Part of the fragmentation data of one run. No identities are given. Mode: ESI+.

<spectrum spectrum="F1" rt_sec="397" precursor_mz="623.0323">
<masses>623.0316 540.0056 558.0159 477.9902 475.9932 455.9877 393.9705 541.0085 415.9716 331.9538 413.9763 351.9622 289.9435 329.9573 353.9558</masses>
<heights>100 74 27 27 15 13 12 10 10 8 7 5 5 4 4</heights>
</spectrum>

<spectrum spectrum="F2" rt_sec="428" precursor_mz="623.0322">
<masses>623.0319 540.0059 558.0156 477.9868 393.9699 475.9937 455.9874 413.9751 541.0103 415.9732 331.9514 457.9817 351.9586 289.9453 478.9866</masses>
<heights>100 75 31 25 17 15 14 10 9 8 7 5 5 4 4</heights>
</spectrum>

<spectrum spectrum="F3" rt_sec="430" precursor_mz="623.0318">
<masses>623.0325 540.0058 477.9892 558.0174 455.9865 393.9702 475.9943 415.9723 413.9762 541.0076 331.9535 351.9600 289.9418 373.9627 457.9834</masses>
<heights>100 76 28 24 17 14 12 12 10 10 7 7 5 4 3</heights>
</spectrum>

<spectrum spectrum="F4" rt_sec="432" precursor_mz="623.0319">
<masses>623.0318 540.0059 477.9892 558.0161 475.9938 455.9886 393.9695 415.9719 413.9768 541.0109 331.9545 351.9627 457.9867 478.9904 353.9542</masses>
<heights>100 75 25 21 15 15 12 12 9 9 6 5 5 4 4</heights>
</spectrum>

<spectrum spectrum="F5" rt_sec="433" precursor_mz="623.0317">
<masses>623.0322 540.0057 477.9890 558.0172 393.9699 475.9924 455.9867 415.9711 413.9758 541.0086 331.9535 351.9608 289.9439 373.9649 395.9652 559.0183</masses>
<heights>100 72 26 26 17 16 13 12 10 10 9 6 4 4 4 3</heights>
</spectrum>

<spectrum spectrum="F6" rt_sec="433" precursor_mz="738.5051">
<masses>164.0093 597.4843 575.5031 738.5015 120.9667 695.4623 598.4880 735.4795 576.5081 175.1348 117.0915 108.0864 696.4673 233.1755 413.2016 736.4753 186.1244 115.0742 157.1213 599.4866 441.2378 145.9962</masses>
<heights>100 64 64 62 49 37 33 28 27 26 20 16 14 13 12 11 10 10 9 9 8 8</heights>
</spectrum>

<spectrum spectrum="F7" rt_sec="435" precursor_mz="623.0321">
<masses>623.0329 540.0058 477.9894 558.0170 393.9704 475.9918 455.9870 413.9754 415.9733 541.0089 331.9546 351.9598 353.9556 289.9429 291.9356</masses>
<heights>100 78 31 23 15 15 15 11 11 10 8 5 5 4 4</heights>
</spectrum>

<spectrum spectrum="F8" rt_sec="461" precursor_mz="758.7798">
<masses>117.0905 233.1753 175.1337 450.2997 115.0761 435.2881 447.2890 380.2428 409.2669 402.2553 449.9665 215.1462 438.2834 737.5022 583.3934 186.1249 525.3503 496.3307 166.1286 641.4356 670.4526 496.8343</masses>
<heights>100 90 82 66 58 57 56 54 50 50 49 45 45 45 42 42 42 40 39 39 39 38</heights>
</spectrum>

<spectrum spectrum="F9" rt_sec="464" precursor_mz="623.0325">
<masses>623.0318 540.0038 477.9880 558.0189 475.9904 393.9693 455.9848 415.9724 413.9770 541.0106 331.9538 351.9586 289.9438 478.9929 333.9474 620.4446 373.9615 353.9562 457.9825 621.4266 287.9437</masses>
<heights>100 81 32 24 21 20 17 13 12 10 8 7 6 6 6 5 5 4 4 4 4</heights>
</spectrum>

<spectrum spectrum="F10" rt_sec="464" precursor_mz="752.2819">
<masses>117.0916 175.1329 409.2690 186.1233 525.3515 583.3968 164.0085 737.5045 233.1763 670.4586 749.7688 583.8917 750.0134 612.4097 728.5031 699.4796 166.1274 512.6746 496.8305 496.3320 554.8693 447.2945</masses>
<heights>100 96 85 84 80 70 64 61 60 60 56 55 54 54 54 53 52 51 50 50 50 49</heights>
</spectrum>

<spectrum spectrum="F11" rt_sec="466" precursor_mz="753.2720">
<masses>753.2678 583.3926 175.1330 525.3494 749.7660 380.2489 117.0915 641.9383 186.1235 554.3737 438.2856 137.1079 389.2502 699.4780 233.1742 496.3270 108.0860 525.8476 409.2678 164.0070 670.9581 554.8745</masses>
<heights>100 15 15 12 12 11 11 10 10 10 10 9 9 9 9 9 9 8 8 8 8 8</heights>
</spectrum>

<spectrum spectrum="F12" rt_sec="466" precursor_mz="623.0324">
<masses>623.0311 540.0063 558.0168 477.9886 475.9954 393.9700 455.9865 541.0095 291.9394 413.9749 331.9536 415.9742 457.9801 125.9932 351.9593 395.9683 289.9422 391.9772</masses>
<heights>100 74 25 24 16 13 11 9 8 8 8 7 4 4 4 4 3 3</heights>
</spectrum>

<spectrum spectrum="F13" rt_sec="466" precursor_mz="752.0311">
<masses>117.0919 554.3777 438.2874 380.2472 164.0092 175.1352 409.2685 467.3102 749.5058 750.0101 496.3307 749.7634 750.2620 186.1237 525.3519 612.4130 467.8088 583.3921 409.7676 415.9422 554.8680 641.4355</masses>
<heights>100 80 73 70 66 65 63 57 56 56 55 55 54 54 52 52 49 48 46 45 44 44</heights>
</spectrum>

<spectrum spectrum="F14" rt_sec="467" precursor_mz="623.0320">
<masses>623.0323 540.0066 477.9891 558.0145 475.9931 393.9700 415.9725 413.9772 455.9882 541.0046 331.9566 351.9590 289.9434 290.9246 559.0195 457.9866 353.9560 395.9659 478.9930 269.9370 352.9437 494.0007</masses>
<heights>100 74 33 25 16 13 13 12 11 9 8 6 6 5 4 4 4 4 4 4 4 3</heights>
</spectrum>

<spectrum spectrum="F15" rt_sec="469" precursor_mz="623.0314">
<masses>623.0321 540.0073 558.0165 477.9890 475.9921 393.9687 415.9722 455.9872 413.9787 541.0099 331.9533 395.9664 353.9550 351.9589 289.9411</masses>
<heights>100 81 30 24 18 14 13 13 9 7 7 5 4 4 4</heights>
</spectrum>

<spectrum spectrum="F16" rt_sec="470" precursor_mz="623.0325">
<masses>623.0309 540.0056 558.0171 477.9892 393.9695 415.9697 455.9898 413.9777 541.0126 475.9942 331.9545 620.4426 457.9843 351.9582 559.0220 247.9336</masses>
<heights>100 76 26 24 12 12 11 11 10 10 9 7 5 4 4 4</heights>
</spectrum>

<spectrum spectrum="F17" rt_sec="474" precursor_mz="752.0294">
<masses>749.4946 748.4819 750.0125 554.3719 409.2673 750.4975 175.1322 117.0938 749.7626 525.3566 438.2940 496.3312 435.2885 512.6805 493.3313 750.2665 554.8761 583.3951 612.4186 164.0088 380.2450 467.3104</masses>
<heights>100 93 58 54 53 52 52 42 40 38 38 36 36 34 34 34 33 32 32 31 30 30</heights>
</spectrum>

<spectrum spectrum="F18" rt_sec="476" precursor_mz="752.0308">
<masses>749.4944 748.4897 750.4982 583.3932 117.0920 641.4323 186.1237 438.2863 749.7653 612.4125 164.0083 215.1480 670.4572 380.2470 473.9791 750.0203 467.3097 496.8257 554.3729 525.3511 409.2670 99.0816</masses>
<heights>100 82 53 43 42 34 33 32 32 30 29 28 25 25 25 24 24 24 24 24 23 23</heights>
</spectrum>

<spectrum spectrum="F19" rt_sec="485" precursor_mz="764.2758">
<masses>764.2762 117.0908 761.4874 554.3707 467.3099 409.2697 115.0767 670.4588 371.2437 438.2907 525.3446 496.3321 612.9134 186.1237 612.4146 670.9556 175.1331 605.4034 525.8531 429.2840 605.9053 313.1980</masses>
<heights>100 6 6 6 5 5 5 5 5 4 4 4 4 4 4 4 4 4 4 4 4 4</heights>
</spectrum>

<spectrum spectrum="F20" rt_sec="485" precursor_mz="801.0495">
<masses>801.0506 734.4732 117.0909 525.3463 175.1347 735.4773 518.3492 612.4161 493.6641 736.4866 99.0810 446.2898 371.2387 576.3814 562.3724 115.0763 641.4384 753.5030 641.9301 496.3304 496.8323 728.9969</masses>
<heights>100 13 12 9 7 7 7 7 6 6 5 5 5 5 5 5 5 5 5 5 5 5</heights>
</spectrum>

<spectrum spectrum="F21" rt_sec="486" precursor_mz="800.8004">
<masses>800.7984 734.4783 496.3283 409.2683 233.1778 117.0909 440.9620 583.3912 641.4340 445.2837 612.4108 525.8524 175.1348 186.1235 735.4708 670.4542 518.3339 757.5260 273.1842 446.2890 99.0810 467.3109</masses>
<heights>100 10 9 8 8 7 6 5 5 5 5 5 5 5 5 5 5 4 4 4 4 4</heights>
</spectrum>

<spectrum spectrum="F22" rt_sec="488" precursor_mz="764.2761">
<masses>764.2743 525.3470 438.2862 175.1332 117.0915 761.4878 641.9415 612.4245 547.3630 99.0803 583.3958 699.4758 496.3322 554.8761 467.3084 699.9800 435.2926 641.4318 247.8295 612.9082 554.3727 411.2672</masses>
<heights>100 8 8 7 6 6 6 6 6 5 5 5 5 5 5 5 4 4 4 4 4 4</heights>
</spectrum>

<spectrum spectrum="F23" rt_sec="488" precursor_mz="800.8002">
<masses>800.8005 734.4727 735.4817 409.2686 479.3126 641.4323 525.3452 175.1332 117.0917 438.2878 467.3095 591.3920 157.1236 233.1751 87.0447 699.4808 583.8999 99.0808 247.8346 545.3570 215.1486 415.9403</masses>
<heights>100 11 9 8 6 6 6 6 5 5 5 5 5 5 5 4 4 4 4 4 4 4</heights>
</spectrum>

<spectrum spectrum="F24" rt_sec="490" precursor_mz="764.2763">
<masses>764.2760 496.3314 380.2490 409.2731 438.2890 525.3522 117.0912 554.3715 761.4948 186.1259 583.3913 612.4160 729.0003 467.3102 761.0234 195.1461 473.9759 547.3611 576.8880 99.0800 447.2896 488.6566</masses>
<heights>100 8 7 6 6 5 5 5 5 5 5 5 4 4 4 4 4 4 4 4 4 4</heights>
</spectrum>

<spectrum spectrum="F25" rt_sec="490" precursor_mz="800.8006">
<masses>800.7990 409.2666 734.4690 735.4829 797.2993 797.5469 670.4664 583.3989 117.0924 438.2867 157.1200 233.1765 525.3478 797.8081 467.8123 525.8493 591.3897 424.2673 410.2764 473.9830 736.4833 679.4610</masses>
<heights>100 9 8 8 8 7 7 7 7 7 6 6 6 5 5 5 5 5 4 4 4 4</heights>
</spectrum>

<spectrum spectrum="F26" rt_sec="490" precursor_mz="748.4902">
<masses>748.4865 438.2900 467.3091 427.2221 473.9823 380.2455 493.3320 496.3304 415.9401 525.3499 117.0908 447.2962 641.4348 409.2668 467.8087 513.0112 583.4003 496.8311 415.2226 612.4138 185.9915 641.9352</masses>
<heights>100 12 10 10 9 9 9 8 8 7 7 7 7 7 7 7 7 7 6 6 6 6</heights>
</spectrum>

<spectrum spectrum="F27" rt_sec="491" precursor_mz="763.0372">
<masses>760.4911 670.4555 175.1322 583.3905 525.3498 612.4147 233.1740 496.3313 467.3101 760.7682 583.9025 547.3679 670.9609 431.2873 641.4396 761.4896 409.2634 415.9404 450.2959 473.9817 460.3011 525.8524</masses>
<heights>100 95 87 78 75 71 67 67 63 61 60 56 56 54 54 49 47 47 46 46 45 45</heights>
</spectrum>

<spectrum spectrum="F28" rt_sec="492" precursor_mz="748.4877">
<masses>748.4872 583.3961 474.3169 409.2674 525.3533 496.3305 167.9807 117.0906 175.1331 612.4111 427.2226 554.3701 641.4369 415.9411 492.2456 737.5046 438.2896 435.2840 493.3278 447.2926 670.4625 185.9913</masses>
<heights>100 12 10 10 9 9 9 9 8 8 8 8 8 8 7 7 7 7 7 6 6 6</heights>
</spectrum>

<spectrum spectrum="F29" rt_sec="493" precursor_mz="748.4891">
<masses>748.4861 438.2884 554.3726 409.2678 512.6777 492.2436 467.3064 612.4144 496.3335 117.0922 583.3875 641.4333 454.9668 427.2271 167.9791 438.7925 554.8767 415.9387 435.2895 473.9833 389.2501 164.0090</masses>
<heights>100 14 10 9 9 9 9 8 8 8 7 7 7 7 7 6 6 6 6 6 6 6</heights>
</spectrum>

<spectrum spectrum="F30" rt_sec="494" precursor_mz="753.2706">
<masses>753.2688 164.0083 750.4962 641.4357 175.1331 496.3311 435.2901 589.5147 670.4506 612.4115 467.3061 117.0914 409.2693 699.4782 583.3969 525.3516 438.2882 496.8302 611.5061 750.2670 554.3768 409.7711</masses>
<heights>100 8 7 5 5 4 4 4 4 4 4 4 4 4 4 4 3 3 3 3 3 3</heights>
</spectrum>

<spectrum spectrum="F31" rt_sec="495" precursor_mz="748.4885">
<masses>748.4864 409.2655 438.2891 117.0910 427.2215 435.2866 583.3895 554.8745 612.4122 380.2505 467.3099 492.2488 554.3688 167.9785 493.3271 473.9804 699.4777 641.4333 416.2776 505.3350 670.4572 532.0241</masses>
<heights>100 10 10 9 8 8 7 7 7 7 7 7 7 7 7 7 6 6 6 6 6 6</heights>
</spectrum>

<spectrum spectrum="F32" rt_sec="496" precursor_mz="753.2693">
<masses>753.2688 164.0077 709.4797 750.5023 611.4987 583.3922 186.1252 438.2870 117.0922 589.5170 583.8940 641.4409 612.4073 554.3699 467.3094 737.5026 416.2768 699.4729 749.7556 467.8116 409.2639 554.8747</masses>
<heights>100 10 6 5 5 4 4 4 4 4 4 3 3 3 3 3 3 3 3 3 3 3</heights>
</spectrum>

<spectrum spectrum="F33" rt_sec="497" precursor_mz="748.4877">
<masses>748.4861 427.2226 409.2652 525.3500 438.2871 492.2473 554.3733 454.9704 583.3905 167.9803 473.9815 435.2881 641.4370 612.9131 525.8518 670.4564 415.9418 496.3291 699.4792 380.2466 164.0083 117.0910</masses>
<heights>100 14 11 10 10 9 9 8 8 8 8 8 8 8 7 7 7 6 6 6 6 6</heights>
</spectrum>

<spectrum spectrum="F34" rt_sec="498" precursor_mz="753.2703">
<masses>753.2690 164.0087 438.2884 750.5030 583.3967 554.3719 496.3315 611.5012 409.2698 670.4541 612.4139 525.3475 467.3098 435.2885 589.5200 699.4747 117.0897 554.8763 380.2479 175.1322 493.3272 750.2619</masses>
<heights>100 6 6 5 5 5 5 4 4 4 4 3 3 3 3 3 3 3 3 3 3 3</heights>
</spectrum>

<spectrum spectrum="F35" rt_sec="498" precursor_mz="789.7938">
<masses>789.7900 117.0905 786.5317 612.4151 786.2934 554.3707 494.3217 583.8972 438.2935 583.3959 728.5030 453.2910 670.4553 467.3059 496.3229 447.2914 175.1333 569.8837 786.7853 454.9687 656.4378 425.9444</masses>
<heights>100 6 6 6 5 5 5 5 5 5 5 4 4 4 4 4 4 4 4 3 3 3</heights>
</spectrum>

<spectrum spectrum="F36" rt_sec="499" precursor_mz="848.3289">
<masses>848.3303 117.0918 186.1250 460.2999 493.9998 115.0764 844.5657 435.2960 657.4256 525.8464 641.9354 157.1054 687.4541 99.0811 525.3578 612.4182 737.4900 247.8325 583.8828 845.5750 281.8549 562.0382</masses>
<heights>100 19 16 15 14 14 14 14 13 12 12 12 12 12 12 11 11 11 11 11 11 11</heights>
</spectrum>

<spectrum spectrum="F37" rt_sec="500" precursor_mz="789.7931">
<masses>789.7933 786.5349 786.2867 157.1228 786.7999 641.4293 380.2510 117.0908 175.1339 525.8546 525.3519 429.2857 488.6614 598.3925 627.4148 395.2532 402.2659 351.2274 612.4118 552.3788 554.8690 438.7941</masses>
<heights>100 7 5 5 4 4 4 3 3 3 3 3 3 3 3 3 3 3 3 3 3 3</heights>
</spectrum>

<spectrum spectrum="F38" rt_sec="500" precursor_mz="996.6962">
<masses>996.6950 612.4182 612.9120 554.8732 554.3734 583.3893 563.4965 496.8344 467.3084 583.8967 641.9350 157.1220 670.4558 409.7619 496.3301 247.8262 699.9782 273.1885 438.2935 748.4863 853.6030 429.2773</masses>
<heights>100 13 12 12 12 11 11 10 9 8 8 8 8 8 8 8 8 7 7 7 6 6</heights>
</spectrum>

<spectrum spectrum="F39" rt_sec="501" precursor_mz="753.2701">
<masses>753.2689 164.0093 750.5001 409.2704 749.4885 583.3939 589.5178 611.5026 612.4142 670.4561 496.3346 554.3754 583.8933 117.0914 415.9400 737.5039 525.3520 467.3044 750.0142 454.9643 157.1238 473.9771</masses>
<heights>100 6 4 4 4 4 4 3 3 3 3 3 3 3 3 3 3 3 2 2 2 2</heights>
</spectrum>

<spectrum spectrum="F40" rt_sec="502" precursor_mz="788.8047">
<masses>786.5449 786.2872 117.0917 409.2693 787.0433 380.2480 786.7969 157.1211 641.4318 641.9365 503.3321 389.2518 786.0298 554.8687 467.3115 233.1744 670.4616 670.9603 425.9410 598.3951 612.4138 576.3886</masses>
<heights>100 88 52 49 45 42 42 36 36 36 35 34 34 33 32 32 31 31 28 27 27 27</heights>
</spectrum>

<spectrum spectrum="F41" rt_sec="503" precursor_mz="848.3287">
<masses>848.3300 157.1229 465.2995 175.1335 117.0943 438.2848 233.1736 115.0779 728.5103 99.0796 186.1229 409.7701 827.5369 215.1417 748.4808 664.4465 493.3290 431.2801 489.3141 760.4883 402.2629 547.3759</masses>
<heights>100 20 12 12 11 11 11 8 8 8 8 7 7 7 7 7 7 7 7 6 6 6</heights>
</spectrum>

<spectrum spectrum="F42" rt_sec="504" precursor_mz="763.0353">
<masses>760.5074 380.2458 467.3102 761.0205 496.3316 612.4142 760.7740 761.4946 670.9611 373.2420 761.2707 117.0922 496.8369 583.3917 438.7887 525.3527 663.4462 489.3230 605.3998 402.2555 409.2666 670.4592</masses>
<heights>100 79 77 63 58 57 56 48 45 44 43 43 42 41 40 40 40 40 39 37 37 36</heights>
</spectrum>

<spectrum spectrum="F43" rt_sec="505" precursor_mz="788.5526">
<masses>786.5398 786.2851 786.7905 787.0468 786.0440 435.2866 175.1328 627.4208 554.3714 483.9869 117.0929 415.9446 431.2739 157.1228 99.0834 642.4409 467.3082 445.2915 641.4414 584.3965 460.3021 464.9708</masses>
<heights>100 74 49 45 41 36 32 28 28 27 26 26 25 25 23 22 22 21 21 20 19 19</heights>
</spectrum>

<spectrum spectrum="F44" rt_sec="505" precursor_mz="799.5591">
<masses>734.4760 797.3057 554.8732 735.4757 583.3911 525.3505 797.5450 438.2938 753.5120 513.0138 175.1337 496.8306 117.0909 157.1227 351.2274 498.9933 496.3424 641.4380 797.7921 612.4162 797.0566 545.3723</masses>
<heights>100 83 57 57 55 52 50 47 45 45 45 42 42 42 41 40 39 39 39 38 38 36</heights>
</spectrum>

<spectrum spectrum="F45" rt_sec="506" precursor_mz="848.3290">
<masses>848.3298 175.1333 115.0768 438.2899 496.3264 525.8525 513.3456 81.0341 157.1240 215.1468 757.5263 409.2701 431.2822 787.5415 845.3318 554.3838 508.6656 599.3875 670.4581 787.0360 550.6927 467.3080</masses>
<heights>100 20 18 18 15 13 12 11 11 11 11 10 10 10 10 10 9 9 9 9 9 9</heights>
</spectrum>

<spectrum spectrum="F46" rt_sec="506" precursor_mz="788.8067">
<masses>786.5421 786.0381 786.2875 117.0918 787.0476 233.1769 175.1324 612.4113 764.5229 786.7887 554.3712 166.1305 438.2846 157.1238 380.2482 540.3542 313.1972 583.3941 627.4205 627.9297 525.3512 532.3528</masses>
<heights>100 85 69 58 53 36 34 34 34 34 31 30 28 27 27 27 26 26 25 25 25 25</heights>
</spectrum>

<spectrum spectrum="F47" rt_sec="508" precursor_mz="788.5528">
<masses>786.5415 786.2881 786.0314 786.7894 117.0915 175.1348 467.3106 157.1251 186.1225 438.2836 612.4149 787.0443 671.4655 489.3264 482.3140 454.9651 215.1460 380.2457 496.3282 528.0214 728.5004 483.9868</masses>
<heights>100 75 74 69 41 39 39 37 37 35 33 31 28 27 27 27 27 26 26 26 26 25</heights>
</spectrum>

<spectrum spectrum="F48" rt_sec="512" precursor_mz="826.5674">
<masses>826.5645 612.4153 823.3115 823.8196 823.0622 464.9673 761.4935 760.4808 99.0816 273.1872 175.1299 177.1194 233.1794 823.5583 496.3233 547.8595 822.8143 467.3100 491.3304 757.5151 823.2388 823.8775</masses>
<heights>100 12 11 10 9 8 8 8 8 8 8 7 7 7 7 7 7 7 7 6 6 6</heights>
</spectrum>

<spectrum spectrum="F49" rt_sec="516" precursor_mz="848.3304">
<masses>848.3294 157.1223 657.4308 175.1337 845.0909 726.5359 605.3988 726.4973 554.3643 525.8422 571.0407 790.3873 728.9927 584.4075 379.2388 693.9701 670.4526 133.0881 431.2752 446.2911 518.3592 186.1206</masses>
<heights>100 18 11 11 9 7 7 7 7 7 6 6 6 6 6 6 6 6 6 6 6 5</heights>
</spectrum>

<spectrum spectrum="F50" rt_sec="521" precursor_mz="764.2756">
<masses>764.2766 496.3307 583.3946 467.3136 175.1346 525.3531 670.4566 554.3678 431.2809 117.0912 447.2875 699.4755 438.2916 760.7808 737.5013 761.0275 454.9708 489.3258 435.2842 612.4119 576.3770 761.2685</masses>
<heights>100 6 5 5 5 5 4 4 4 4 4 4 4 4 4 4 3 3 3 3 3 3</heights>
</spectrum>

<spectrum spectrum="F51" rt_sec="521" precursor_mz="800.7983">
<masses>800.8016 734.4702 117.0912 797.5422 157.1224 99.0810 460.3027 795.5436 175.1344 496.3263 735.4694 786.5363 554.8782 797.7966 435.2899 186.1243 233.1763 197.1150 576.0703 753.5192 753.7599 537.3566</masses>
<heights>100 8 7 5 5 5 5 5 4 4 4 4 4 4 4 3 3 3 3 3 3 3</heights>
</spectrum>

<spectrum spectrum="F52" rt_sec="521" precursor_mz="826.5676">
<masses>826.5651 823.0604 525.3517 822.8057 760.4804 438.2861 823.5593 117.0921 823.3082 157.1241 743.5071 435.9600 518.3455 670.4639 557.3638 571.0543 421.2758 439.2804 812.0590 546.6985 604.7437 455.2870</masses>
<heights>100 28 16 16 12 11 10 10 9 8 8 7 7 7 7 7 6 6 6 6 6 6</heights>
</spectrum>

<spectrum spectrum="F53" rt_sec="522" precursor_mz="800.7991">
<masses>800.7976 797.5460 734.4719 117.0912 467.8116 797.2902 753.5084 699.4794 583.8905 518.3433 175.1332 576.3770 797.8083 537.6871 797.0474 496.3308 641.4351 460.3020 735.4720 699.9789 157.1219 670.4521</masses>
<heights>100 9 6 5 4 4 3 3 3 3 3 3 3 3 3 3 3 3 3 3 3 3</heights>
</spectrum>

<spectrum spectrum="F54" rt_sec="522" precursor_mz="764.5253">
<masses>764.5250 409.2648 117.0920 554.3715 467.3072 525.3538 496.3290 612.4130 157.1221 186.1242 380.2507 409.7646 489.3222 621.4247 605.4084 757.5252 670.4522 670.9603 761.2734 411.2713 488.6548 641.4310</masses>
<heights>100 8 7 6 6 6 6 6 5 5 5 5 5 5 5 5 4 4 4 4 4 4</heights>
</spectrum>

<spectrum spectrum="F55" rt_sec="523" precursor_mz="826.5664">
<masses>826.5665 823.3229 175.1322 823.5526 186.1259 533.3540 467.3174 409.2672 488.6557 777.5394 823.0696 503.3302 431.2744 117.0931 215.1459 302.7099 795.5411 526.3427 760.4899 822.8152 380.2525 496.3328</masses>
<heights>100 17 16 15 14 12 12 12 11 10 10 10 9 9 8 8 8 8 8 8 8 8</heights>
</spectrum>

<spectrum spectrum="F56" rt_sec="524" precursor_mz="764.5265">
<masses>764.5265 117.0911 435.2848 186.1270 244.1684 761.2791 473.9893 415.9363 396.9255 467.3068 612.9166 431.2792 496.3349 81.0322 409.2639 467.8087 488.6571 612.4208 554.3755 583.8971 583.3930 450.2956</masses>
<heights>100 9 6 6 5 5 4 4 4 4 4 4 4 4 4 4 4 3 3 3 3 3</heights>
</spectrum>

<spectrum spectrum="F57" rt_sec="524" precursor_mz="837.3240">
<masses>837.3239 774.5197 748.4834 117.0910 749.4861 833.5781 750.4941 173.0780 834.3144 186.1248 833.8293 670.4562 157.1209 751.0187 775.5235 175.1330 758.5182 699.4703 721.4890 468.3048 528.3402 612.4142</masses>
<heights>100 10 9 9 8 8 7 6 6 5 5 5 5 5 4 4 4 4 4 4 4 4</heights>
</spectrum>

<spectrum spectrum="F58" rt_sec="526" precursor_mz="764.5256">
<masses>764.5263 101.0719 409.2704 467.3106 525.3506 761.0234 435.2867 489.3221 409.7716 583.8949 473.9859 438.2937 670.4688 431.2801 380.2442 410.2678 670.9591 641.4350 642.4435 612.9145 761.2783 699.4791</masses>
<heights>100 11 7 7 6 6 5 5 5 5 4 4 4 4 4 4 4 4 4 4 4 3</heights>
</spectrum>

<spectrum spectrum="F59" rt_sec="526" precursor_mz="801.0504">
<masses>801.0482 797.7872 525.3530 797.5469 734.4689 797.2951 117.0906 479.3148 729.0110 233.1735 670.4570 583.3982 401.9212 417.2654 459.9689 438.2861 764.2756 554.3704 496.3271 533.3542 679.4642 798.0419</masses>
<heights>100 7 7 6 5 5 5 5 5 4 4 4 4 4 4 4 4 4 4 4 4 4</heights>
</spectrum>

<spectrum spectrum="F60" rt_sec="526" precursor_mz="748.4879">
<masses>748.4862 709.3791 496.3297 409.2692 711.3815 525.3505 710.3868 438.2863 641.4368 435.2849 554.3729 467.3109 380.2448 454.9696 492.2451 554.8764 583.3956 473.9821 447.2945 612.9147 641.9357 612.4139</masses>
<heights>100 28 16 13 13 13 12 11 11 11 10 10 10 9 9 9 9 8 8 8 8 8</heights>
</spectrum>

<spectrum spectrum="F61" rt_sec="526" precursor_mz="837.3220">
<masses>837.3231 173.0785 749.4918 774.5005 834.3218 489.3186 748.5034 547.3726 583.3968 833.8130 664.9435 503.3225 634.4326 525.3581 99.0799 402.2575 663.4445 117.0904 699.4731 775.5161 380.2453 554.3653</masses>
<heights>100 32 12 8 7 6 6 5 5 5 5 4 4 4 4 4 4 4 4 3 3 3</heights>
</spectrum>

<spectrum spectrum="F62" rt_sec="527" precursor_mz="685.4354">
<masses>685.4355 683.4338</masses>
<heights>100 1</heights>
</spectrum>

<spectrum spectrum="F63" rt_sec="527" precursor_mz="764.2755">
<masses>764.2750 101.0708 583.3927 670.4546 554.3697 496.3345 409.2746 641.9407 435.2834 525.3530 416.2746 351.2245 473.9814 474.3150 415.9443 467.3058 402.2603 496.8303 641.4368 721.4909 447.2959 409.7744</masses>
<heights>100 11 7 7 7 6 6 6 5 5 5 5 5 5 5 5 4 4 4 4 4 4</heights>
</spectrum>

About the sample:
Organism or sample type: Escherichia coli
Mass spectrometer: impact HD
Study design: An Akkermansia muciniphila biosynthetic gene cluster cloned in a vector (pCap05) was expressed in E. coli BL21. Extracts of BL21 cultures carrying the vector are compared with other cultures, the native Akkermansia, and media blanks to find the cluster's products.
Sample: genotype: carries pCap05 vector with Akkermansia BGC; extract: methanol-water (4:1); strain: BL21
Project: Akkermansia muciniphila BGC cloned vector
